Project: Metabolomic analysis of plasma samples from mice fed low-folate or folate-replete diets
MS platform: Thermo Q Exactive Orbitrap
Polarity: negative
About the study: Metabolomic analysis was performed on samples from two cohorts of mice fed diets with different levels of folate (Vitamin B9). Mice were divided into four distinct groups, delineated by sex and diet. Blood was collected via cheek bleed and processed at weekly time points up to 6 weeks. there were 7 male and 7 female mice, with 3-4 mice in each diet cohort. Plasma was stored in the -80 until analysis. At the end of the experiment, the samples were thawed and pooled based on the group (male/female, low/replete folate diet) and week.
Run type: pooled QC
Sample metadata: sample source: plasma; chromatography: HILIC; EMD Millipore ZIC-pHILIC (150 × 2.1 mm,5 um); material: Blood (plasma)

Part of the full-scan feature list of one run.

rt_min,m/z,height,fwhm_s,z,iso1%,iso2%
12.44,154.999,2.6e4,14,-,-,-
12.44,478.830,2.4e4,13,-,-,-
12.44,219.052,1.8e4,13,-,-,-
12.44,251.166,1.8e4,50,-,-,-
12.44,200.174,1.8e4,41,-,-,-
12.44,149.098,1.7e4,30,-,-,-
12.44,309.102,1.7e4,6,-,-,-
12.44,150.056,1.6e4,20,-,-,-
12.44,139.040,1.5e4,13,-,-,-
12.44,116.080,1.5e4,7,-,-,-
12.46,396.866,1.2e5,7,-,-,-
12.46,474.843,8.3e4,12,-,-,-
12.46,335.903,8.2e4,68,-,-,-
12.46,189.041,5.0e4,20,-,-,-
12.46,475.843,4.3e4,7,-,-,-
12.46,408.900,3.3e4,7,-,-,-
12.46,395.870,3.0e4,13,-,-,-
12.46,476.840,2.7e4,11,-,-,-
12.46,466.869,2.6e4,8,-,-,-
12.46,150.002,2.3e4,144,-,-,-
12.46,562.859,2.3e4,24,-,-,-
12.46,107.050,1.6e4,17,-,-,-
12.46,167.055,1.6e4,24,-,-,-
12.46,139.077,1.6e4,207,-,-,-
12.46,212.076,1.5e4,34,-,-,-
12.48,484.880,6.6e4,10,1,25,23
12.48,213.002,5.1e4,12,-,-,-
12.48,212.990,4.4e4,13,-,-,-
12.48,296.878,2.1e4,24,-,-,-
12.48,125.025,2.0e4,80,-,-,-
12.48,199.970,1.9e4,10,-,-,-
12.48,95.005,1.5e4,129,-,-,-
12.50,234.984,5.8e4,11,-,-,-
12.50,252.982,3.9e4,11,-,-,-
12.50,217.072,2.8e4,44,-,-,-
12.50,185.046,2.2e4,51,-,-,-
12.50,252.926,2.2e4,30,-,-,-
12.50,308.058,2.1e4,68,-,-,-
12.50,164.984,2.0e4,67,-,-,-
12.50,258.904,1.7e4,8,-,-,-
12.50,99.020,1.7e4,104,-,-,-
12.50,416.873,1.7e4,6,-,-,-
12.50,71.014,1.5e4,11,-,-,-
12.52,274.880,3.0e4,54,-,-,-
12.52,412.075,2.6e4,47,-,-,-
12.52,126.989,2.0e4,13,-,-,-
12.52,371.067,1.9e4,18,-,-,-
12.54,157.015,6.2e4,11,-,-,-
12.54,189.125,5.0e4,14,-,-,-
12.54,205.036,3.6e4,14,-,-,-
12.54,224.916,3.0e4,51,-,-,-
12.54,154.063,2.8e4,55,-,-,-
12.54,141.003,2.3e4,34,-,-,-
12.54,172.966,2.2e4,8,-,-,-
12.54,241.218,2.1e4,181,-,-,-
12.54,130.051,1.7e4,336,-,-,-
12.54,118.952,1.6e4,29,-,-,-
12.56,187.025,2.5e4,19,-,-,-
12.56,226.109,1.6e4,8,-,-,-
12.56,256.896,1.5e4,11,-,-,-
12.58,305.049,5.7e4,19,-,-,-
12.58,329.125,2.2e4,40,-,-,-
12.58,118.051,2.2e4,62,-,-,-
12.60,280.904,9.3e4,289,-,-,-
12.60,287.912,2.4e4,18,-,-,-
12.60,321.896,2.3e4,10,-,-,-
12.60,158.944,2.0e4,62,-,-,-
12.60,460.848,1.9e4,14,-,-,-
12.60,179.057,1.7e4,12,-,-,-
12.60,154.051,1.5e4,76,-,-,-
12.62,235.954,3.3e4,47,-,-,-
12.62,172.001,1.6e4,35,-,-,-
12.62,278.929,1.5e4,19,-,-,-
12.62,350.871,1.4e4,18,-,-,-
12.64,313.932,6.0e4,46,-,-,-
12.64,173.046,5.0e4,68,-,-,-
12.64,216.982,5.0e4,12,-,-,-
12.64,219.940,2.6e4,319,-,-,-
12.64,254.104,2.4e4,90,-,-,-
12.64,285.155,1.8e4,8,-,-,-
12.64,212.938,1.8e4,12,-,-,-
12.64,268.072,1.6e4,11,-,-,-
12.64,120.973,1.5e4,24,-,-,-
12.66,127.052,2.3e4,134,-,-,-
12.66,229.072,2.3e4,59,-,-,-
12.66,545.119,1.9e4,40,-,-,-
12.66,171.076,1.9e4,17,-,-,-
12.66,357.084,1.8e4,10,-,-,-
12.66,391.909,1.6e4,19,-,-,-
12.68,79.957,2.7e4,39,-,-,-
12.68,379.867,2.0e4,39,-,-,-
12.68,302.929,2.0e4,66,-,-,-
12.68,386.183,1.7e4,13,-,-,-
12.70,288.910,5.1e4,47,-,-,-
12.70,352.859,3.4e4,42,-,-,-
12.70,299.914,2.6e4,279,-,-,-
12.70,191.057,2.1e4,53,-,-,-
12.70,328.879,2.0e4,18,-,-,-
12.70,350.861,1.8e4,13,-,-,-
12.70,220.888,1.8e4,315,-,-,-
12.70,199.062,1.7e4,65,-,-,-
12.70,438.867,1.7e4,56,-,-,-
12.70,305.177,1.6e4,19,-,-,-
12.72,343.064,2.9e4,47,-,-,-
12.72,279.907,2.7e4,227,-,-,-
12.72,243.088,2.0e4,70,-,-,-
12.72,253.218,1.5e4,28,-,-,-
12.74,234.922,1.3e5,54,-,-,-
12.74,134.973,1.2e5,323,-,-,-
12.74,286.913,1.1e5,45,-,-,-
12.74,210.932,6.7e4,46,-,-,-
12.74,172.950,3.0e4,16,-,-,-
12.74,364.890,2.6e4,38,-,-,-
12.74,279.164,2.2e4,53,-,-,-
12.74,173.082,1.7e4,8,-,-,-
12.74,268.902,1.6e4,36,-,-,-
12.76,105.019,1.9e4,55,-,-,-
12.76,97.030,1.6e4,20,-,-,-
12.76,112.999,1.5e4,11,-,-,-
12.78,174.963,6.7e4,63,-,-,-
12.78,311.902,6.3e4,54,-,-,-
12.78,489.068,2.2e4,46,-,-,-
12.78,179.057,1.6e4,18,-,-,-
12.78,252.931,1.6e4,53,-,-,-
12.78,305.995,1.5e4,26,-,-,-
12.80,138.988,2.0e4,56,-,-,-
12.80,274.925,1.9e4,31,-,-,-
12.80,117.056,1.9e4,71,-,-,-
12.80,241.218,1.7e4,6,-,-,-
12.80,135.971,1.6e4,26,-,-,-
12.80,197.082,1.6e4,172,-,-,-
12.80,194.083,1.5e4,8,-,-,-
12.82,411.091,6.8e4,48,-,-,-
12.82,398.874,4.4e4,278,-,-,-
12.82,227.093,2.4e4,68,-,-,-
12.82,154.999,1.6e4,12,-,-,-
12.82,226.109,1.4e4,11,-,-,-
12.84,90.972,1.3e5,523,-,-,-
12.84,294.889,7.0e4,51,-,-,-
12.84,467.142,6.9e4,47,-,-,-
12.84,300.904,2.6e4,52,-,-,-
12.84,135.030,1.9e4,49,-,-,-
12.84,312.915,1.8e4,62,-,-,-
12.84,360.878,1.7e4,87,-,-,-
12.84,163.025,1.7e4,13,-,-,-
12.84,236.922,1.7e4,53,-,-,-
12.84,205.072,1.6e4,36,-,-,-
12.84,388.893,1.6e4,18,-,-,-
12.86,293.892,9.9e4,55,-,-,-
12.86,430.836,3.1e4,23,-,-,-
12.86,458.841,2.9e4,69,-,-,-
12.86,227.129,1.7e4,51,-,-,-
12.89,206.047,9.1e4,323,-,-,-
12.89,216.923,3.1e4,96,-,-,-
12.89,319.900,2.5e4,41,-,-,-
12.89,390.950,2.5e4,43,-,-,-
12.89,159.114,2.2e4,19,-,-,-
12.89,250.907,1.7e4,41,-,-,-
12.91,420.856,4.3e4,61,-,-,-
12.91,223.135,2.4e4,167,-,-,-
12.91,231.088,1.7e4,31,-,-,-
12.91,242.104,1.6e4,28,-,-,-
12.91,90.028,1.6e4,11,-,-,-
12.93,250.037,2.3e4,164,-,-,-
12.93,236.174,1.7e4,70,-,-,-
12.93,140.036,1.5e4,20,-,-,-
12.93,235.922,1.5e4,25,-,-,-
12.95,189.077,2.4e4,58,-,-,-
12.95,468.144,2.4e4,47,-,-,-
12.95,71.014,1.5e4,13,-,-,-
12.97,358.881,1.1e5,266,-,-,-
12.97,312.900,4.4e4,47,-,-,-
12.97,470.010,1.9e4,102,-,-,-
12.97,194.119,1.8e4,159,-,-,-
12.97,148.962,1.7e4,67,-,-,-
13.01,154.966,4.5e4,13,-,-,-
13.01,372.867,2.6e4,45,-,-,-
13.01,196.904,2.1e4,58,-,-,-
13.03,371.869,3.4e4,37,-,-,-
13.03,172.966,3.0e4,17,-,-,-
13.03,209.935,2.6e4,33,-,-,-
13.03,164.036,2.1e4,57,-,-,-
13.03,239.093,2.0e4,257,-,-,-
13.03,166.062,1.9e4,59,-,-,-
13.03,374.855,1.7e4,18,-,-,-
13.03,226.109,1.6e4,148,-,-,-
13.03,256.896,1.6e4,22,-,-,-
13.03,239.112,1.5e4,19,-,-,-
13.03,123.045,1.5e4,8,-,-,-
13.05,269.104,2.1e4,41,-,-,-
13.05,385.064,1.6e4,8,-,-,-
13.11,195.940,2.1e4,97,-,-,-
13.11,278.929,1.8e4,77,-,-,-
13.11,154.954,1.6e4,8,-,-,-
13.11,356.905,1.5e4,13,-,-,-
13.13,136.937,3.4e4,62,-,-,-
13.13,381.863,2.0e4,29,-,-,-
13.15,134.961,4.5e4,261,-,-,-
13.15,172.971,3.0e4,52,-,-,-
13.15,310.130,2.5e4,156,-,-,-
